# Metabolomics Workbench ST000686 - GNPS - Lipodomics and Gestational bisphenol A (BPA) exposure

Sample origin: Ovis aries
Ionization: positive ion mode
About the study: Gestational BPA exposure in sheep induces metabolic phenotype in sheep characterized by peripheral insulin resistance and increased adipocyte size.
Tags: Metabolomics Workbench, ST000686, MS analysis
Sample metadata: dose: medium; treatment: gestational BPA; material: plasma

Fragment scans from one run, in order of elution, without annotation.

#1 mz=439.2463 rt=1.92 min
319.195	100
439.248	24
337.205	20
379.215	11
135.080	3
379.252	3
133.065	2
263.127	2

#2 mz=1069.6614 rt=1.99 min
1069.660	100
548.311	14
560.312	14
501.238	2
544.336	2
1066.201	1
489.239	1
532.332	1
485.258	1
473.262	1
1053.710	1

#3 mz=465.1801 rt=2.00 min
465.181	100
259.014	55
213.052	36
195.040	12
409.124	9
147.021	9
447.173	8
113.000	7
283.174	7
117.012	5
165.030	3
325.205	3
405.181	3
433.331	3
229.000	2
83.050	2
235.147	2
448.232	2
331.146	1
391.104	1
133.085	1

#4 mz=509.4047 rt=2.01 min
327.199	100
184.073	95
453.124	92
223.051	77
389.202	75
509.407	56
397.061	36
492.294	25
133.084	25
335.171	24
321.025	7
239.152	6
393.085	6
147.023	4
492.335	4
449.221	4
205.042	3
89.061	3
187.029	3
177.126	2
129.009	2

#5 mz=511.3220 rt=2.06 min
184.073	100
493.348	42
185.076	29
104.108	21
455.135	10
105.110	6
125.000	6
328.292	5
86.097	4
509.714	3
434.277	2
166.063	2
258.110	2

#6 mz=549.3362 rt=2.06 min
532.277	100
119.085	34
489.215	23
377.091	18
490.241	18
120.088	14
263.127	8
398.203	8
433.154	8
133.064	7
321.028	6
264.130	5
104.107	5
412.183	4
397.200	3
307.116	3
134.067	2

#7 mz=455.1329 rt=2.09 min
455.137	100
340.213	10
348.726	8
133.086	6
405.337	4
395.213	4
340.716	4
446.832	3
437.410	3
89.060	3
177.112	2
129.010	1

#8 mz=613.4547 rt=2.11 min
613.455	100
553.255	27
104.107	13
595.371	5
457.235	3
475.254	2
60.087	2
83.062	1
595.417	1
335.128	1
596.380	1
572.120	1
553.425	1
532.345	1
527.391	1
531.178	1

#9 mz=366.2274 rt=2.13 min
88.076	100
88.114	54
366.229	29
204.059	13
348.299	8
331.260	7
279.095	5
349.295	4
119.085	2

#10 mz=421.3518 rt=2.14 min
239.148	100
133.084	23
361.222	19
379.235	15
177.110	12
89.060	11
326.041	8
195.130	5
314.000	5
57.073	4
195.120	4
88.078	3
347.255	3
279.213	3
133.063	3
187.108	2
151.095	2
312.243	2

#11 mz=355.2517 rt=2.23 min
295.194	100
313.205	32
331.216	4

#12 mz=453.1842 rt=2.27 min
453.178	100
295.194	8
393.172	6
393.337	5
393.228	5
319.193	4
393.137	3
421.324	2
412.273	2
240.150	2
210.184	1
435.268	1
411.183	1
375.316	1
375.332	1
337.210	1
436.232	1
436.374	1
333.137	1

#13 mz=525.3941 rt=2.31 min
184.073	100
185.076	27
507.363	8
125.000	3

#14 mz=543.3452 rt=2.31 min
543.345	100
184.073	15
240.098	11
104.108	7
341.307	7
329.204	6
484.250	4
330.203	3
506.364	3
461.213	3
185.079	3
513.809	2
484.239	2
346.010	2
319.995	2
181.025	2
514.309	2
125.003	2
483.213	2
483.293	2
89.060	1
483.186	1
373.199	1
341.235	1

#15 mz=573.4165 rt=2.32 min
573.417	100
453.184	35
471.194	13
513.240	4
184.075	3
514.298	3
562.390	2
343.327	1
341.309	1
256.965	1
487.279	1
59.063	1

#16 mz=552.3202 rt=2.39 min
184.073	100
496.339	53
552.324	49
545.401	23
331.146	19
511.198	19
449.261	14
88.112	11
478.331	9
235.148	9
534.386	8
455.135	8
465.223	6
104.107	4
125.000	4
220.126	4
494.364	3
237.161	3
223.147	3
550.624	3
185.078	3
369.333	2
473.146	2

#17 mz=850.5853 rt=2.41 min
850.590	100
546.353	65
465.236	17
487.280	14
568.333	7
104.107	1

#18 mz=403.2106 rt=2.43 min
403.212	100
321.209	43
343.202	10
362.235	9
339.219	8
381.269	1
380.242	1
283.269	1

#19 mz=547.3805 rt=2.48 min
488.283	100
487.280	18
104.108	12
342.308	9
146.982	6
105.111	3
341.304	3

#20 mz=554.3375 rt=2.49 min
554.335	100
104.107	25
488.282	19
203.008	11
262.082	8
537.195	6
447.214	6
342.307	6
420.186	5
162.947	5
341.301	4
547.351	4
377.091	4
146.982	4
185.076	4
498.345	4
487.282	4
184.073	3
524.794	3
513.275	2
503.239	2
459.213	2
412.200	2
546.345	2
506.275	2
506.303	2
433.142	2
398.004	2
384.189	2
377.077	2
206.051	2
338.932	1
186.077	1

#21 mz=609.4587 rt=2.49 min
609.460	100
86.098	27
538.385	10
219.173	2
71.075	1
198.088	1
327.227	1
104.108	1

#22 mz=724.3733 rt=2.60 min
724.379	100
88.078	13
88.114	10
637.305	2
722.063	1
581.242	1

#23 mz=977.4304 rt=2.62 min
659.288	100
977.437	69
660.291	19
659.789	3

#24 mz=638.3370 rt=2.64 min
582.246	100
526.185	42
581.244	27
525.181	14
337.025	12
393.087	11
394.091	10
470.122	9
338.028	7
469.119	4
636.256	2

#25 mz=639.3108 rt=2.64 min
639.311	100
583.249	63
527.187	19
582.247	18
526.184	10
394.091	4
395.092	3
471.123	3
337.024	3
338.027	3
470.121	3
393.087	2
339.030	2
525.180	2

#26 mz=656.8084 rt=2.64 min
640.314	100
637.305	88
581.244	35
584.250	31
639.312	27
583.249	24
638.309	21
656.811	16
582.246	12
654.333	11
525.180	8
527.187	8
528.188	6
526.185	4
393.086	3
337.025	3
395.094	3
394.090	2
339.030	2

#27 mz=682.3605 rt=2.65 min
682.363	100
637.306	22
581.243	12
525.180	3
393.086	1

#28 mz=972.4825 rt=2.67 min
637.306	100
654.332	26
638.311	22
972.482	17
581.244	16
655.336	6
582.247	3
525.182	2

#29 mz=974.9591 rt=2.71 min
637.304	100
659.286	74
974.956	63
638.307	20
581.242	16
654.330	15
660.289	15
525.179	4
655.335	3
966.444	3
966.946	3

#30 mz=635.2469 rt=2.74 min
553.255	100
184.071	11
581.239	7
536.300	6
579.230	6
465.183	6
591.458	5
419.180	4
119.092	3

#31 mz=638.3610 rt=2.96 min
638.360	100
582.246	57
526.184	13
100.112	13
539.257	10
581.240	10
525.183	5
159.079	3
337.024	3
338.030	3
394.087	3
483.194	3
393.083	3
621.323	2
470.120	2
469.118	1

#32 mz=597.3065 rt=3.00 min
597.308	100
455.132	39
537.281	18
59.062	17
403.208	10
269.131	8
555.299	3
219.176	1
510.394	1
473.147	1

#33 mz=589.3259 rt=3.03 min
589.328	100
59.063	41
309.203	3
531.271	1
587.448	1

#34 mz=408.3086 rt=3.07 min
250.177	100
408.310	61
221.175	60
266.173	33
362.306	20
406.291	19
81.020	10
178.120	8
206.151	7
164.104	6
236.162	6
192.137	6
150.089	5
94.027	5
222.182	5
136.072	5
195.122	5
248.161	4
220.166	3
149.022	2
249.171	2
123.064	2
108.043	2

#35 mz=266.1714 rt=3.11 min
266.173	100
150.026	29
149.022	28
206.089	6
121.026	2
192.073	2
192.961	1
121.044	1
205.084	1

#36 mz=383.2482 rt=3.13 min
323.226	100
341.236	36
359.247	3

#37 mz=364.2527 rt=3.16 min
323.224	100
329.295	38
341.235	34
347.304	27
255.260	7
327.286	4
359.252	3
57.073	3
328.292	3
254.256	3
253.248	3
203.054	3
364.254	2

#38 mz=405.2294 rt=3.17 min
405.228	100
323.223	53
345.217	21
341.239	17
364.252	5
359.245	4
195.124	2
327.287	2
364.231	2
327.953	2
382.266	1

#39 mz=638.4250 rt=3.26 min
582.246	100
638.429	97
526.183	20
59.062	16
581.242	15
621.310	11
525.179	10
393.086	9
394.091	7
470.118	7
337.024	6
338.029	5
526.220	5
578.481	3
353.186	3
331.246	2

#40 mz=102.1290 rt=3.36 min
102.128	100
60.047	68
60.082	36
58.067	4
74.097	2
